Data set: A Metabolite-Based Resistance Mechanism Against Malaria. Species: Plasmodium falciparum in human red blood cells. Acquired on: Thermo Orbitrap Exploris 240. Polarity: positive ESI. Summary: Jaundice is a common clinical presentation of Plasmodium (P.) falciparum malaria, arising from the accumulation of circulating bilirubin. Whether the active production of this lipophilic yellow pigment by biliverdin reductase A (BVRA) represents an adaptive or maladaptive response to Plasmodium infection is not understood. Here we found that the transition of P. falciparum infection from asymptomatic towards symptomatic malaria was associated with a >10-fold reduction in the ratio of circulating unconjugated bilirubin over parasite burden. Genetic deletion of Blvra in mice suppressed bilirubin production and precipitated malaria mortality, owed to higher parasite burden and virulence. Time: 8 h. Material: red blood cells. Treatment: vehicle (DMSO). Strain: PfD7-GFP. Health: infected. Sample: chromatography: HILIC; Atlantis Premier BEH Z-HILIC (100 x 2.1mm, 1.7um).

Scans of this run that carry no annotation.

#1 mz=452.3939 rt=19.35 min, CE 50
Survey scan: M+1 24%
176.561 74
154.367 73
124.212 77
111.570 75
89.060 100
68.076 76
54.746 80

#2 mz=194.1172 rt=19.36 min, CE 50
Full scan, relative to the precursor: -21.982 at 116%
194.117 49
135.044 100
107.049 30
58.065 36

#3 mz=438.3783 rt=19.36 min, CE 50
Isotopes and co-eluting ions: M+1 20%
210.569 66
120.867 76
119.004 82
110.834 66
89.060 100
50.683 84

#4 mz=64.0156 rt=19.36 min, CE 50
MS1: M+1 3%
51.377 100
49.972 87
45.331 95
44.839 100
42.011 98

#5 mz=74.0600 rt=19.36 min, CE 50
74.060 4
46.065 100

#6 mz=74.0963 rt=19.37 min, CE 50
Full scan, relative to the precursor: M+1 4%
74.096 100
46.065 11

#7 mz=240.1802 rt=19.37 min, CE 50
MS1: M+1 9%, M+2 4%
65.598 79
53.120 97
53.045 100

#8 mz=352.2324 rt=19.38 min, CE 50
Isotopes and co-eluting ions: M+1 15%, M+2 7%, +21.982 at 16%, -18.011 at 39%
126.787 100
113.095 84
107.342 91
101.389 85
92.452 95
71.013 88
61.838 85

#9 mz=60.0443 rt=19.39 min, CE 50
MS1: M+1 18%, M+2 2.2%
60.044 100
43.018 31
42.034 1

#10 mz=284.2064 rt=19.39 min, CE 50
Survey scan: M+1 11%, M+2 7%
227.288 86
148.897 79
111.314 82
107.006 79
80.359 73
68.145 73
59.214 100

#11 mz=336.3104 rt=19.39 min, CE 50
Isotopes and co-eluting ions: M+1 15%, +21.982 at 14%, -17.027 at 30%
285.824 99
170.220 90
165.800 93
114.014 97
82.019 100
69.994 85

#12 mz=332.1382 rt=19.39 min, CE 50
240.268 26
91.054 100
58.065 42

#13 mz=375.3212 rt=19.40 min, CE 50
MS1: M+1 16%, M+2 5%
251.131 97
77.719 95
65.721 100

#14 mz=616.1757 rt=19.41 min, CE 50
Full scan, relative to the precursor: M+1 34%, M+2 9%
616.178 100
557.163 96
522.094 12
498.151 95
497.141 44
483.125 16
474.981 11

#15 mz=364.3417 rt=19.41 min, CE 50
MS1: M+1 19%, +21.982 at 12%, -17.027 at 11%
287.026 100
139.702 100
107.561 75
95.532 78
80.727 71
77.368 74
72.286 90
59.902 76
59.361 83

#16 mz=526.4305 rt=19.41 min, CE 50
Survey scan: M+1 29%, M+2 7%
415.031 53
396.926 43
226.224 50
89.060 100
75.110 45
69.882 52

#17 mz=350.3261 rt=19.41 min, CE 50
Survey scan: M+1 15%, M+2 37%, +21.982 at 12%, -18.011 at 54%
345.289 87
220.333 100
90.254 87
74.017 79

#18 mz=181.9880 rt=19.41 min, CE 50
57.326 100
48.499 98
47.828 96

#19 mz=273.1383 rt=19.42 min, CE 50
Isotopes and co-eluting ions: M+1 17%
273.135 61
180.081 100
172.948 33
167.073 97
107.068 34

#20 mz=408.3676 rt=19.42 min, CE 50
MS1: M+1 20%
353.263 86
97.767 86
87.616 80
84.851 89
56.522 94
53.476 100

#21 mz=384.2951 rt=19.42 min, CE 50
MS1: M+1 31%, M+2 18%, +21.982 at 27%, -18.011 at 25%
314.167 95
193.803 86
180.044 80
111.046 75
107.059 100
85.060 74
63.036 77
57.930 89

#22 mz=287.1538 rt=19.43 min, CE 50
252.911 20
189.964 19
181.088 24
180.081 69
177.068 100
105.848 17
99.081 40
97.005 44
69.994 20

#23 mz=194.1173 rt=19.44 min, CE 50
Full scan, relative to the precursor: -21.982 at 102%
194.118 76
135.044 100
107.049 35
71.997 23
58.065 47

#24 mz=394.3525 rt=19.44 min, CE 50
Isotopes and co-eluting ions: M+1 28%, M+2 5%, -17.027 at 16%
267.942 85
260.287 95
189.163 86
158.943 100

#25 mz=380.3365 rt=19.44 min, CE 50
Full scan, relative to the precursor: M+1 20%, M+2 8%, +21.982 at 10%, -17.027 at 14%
363.871 78
363.249 80
350.279 81
350.048 77
333.269 79
330.123 82
303.161 88
265.161 78
260.109 77
238.294 77
206.878 79
203.022 100
107.027 96
88.999 91
83.074 84
80.024 78
66.022 82
56.965 79

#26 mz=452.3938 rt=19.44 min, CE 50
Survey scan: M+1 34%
179.536 100
117.213 96
88.255 89

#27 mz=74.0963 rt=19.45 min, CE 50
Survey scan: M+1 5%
74.096 100
46.065 11

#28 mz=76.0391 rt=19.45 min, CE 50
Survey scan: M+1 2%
76.039 100
44.159 47

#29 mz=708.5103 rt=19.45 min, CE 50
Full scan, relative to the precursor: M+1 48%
607.393 49
551.327 89
495.265 100
439.204 51
383.140 55
327.078 66
251.048 11

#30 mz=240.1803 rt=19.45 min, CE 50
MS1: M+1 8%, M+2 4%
140.381 78
111.092 76
96.379 83
89.060 100
80.451 86
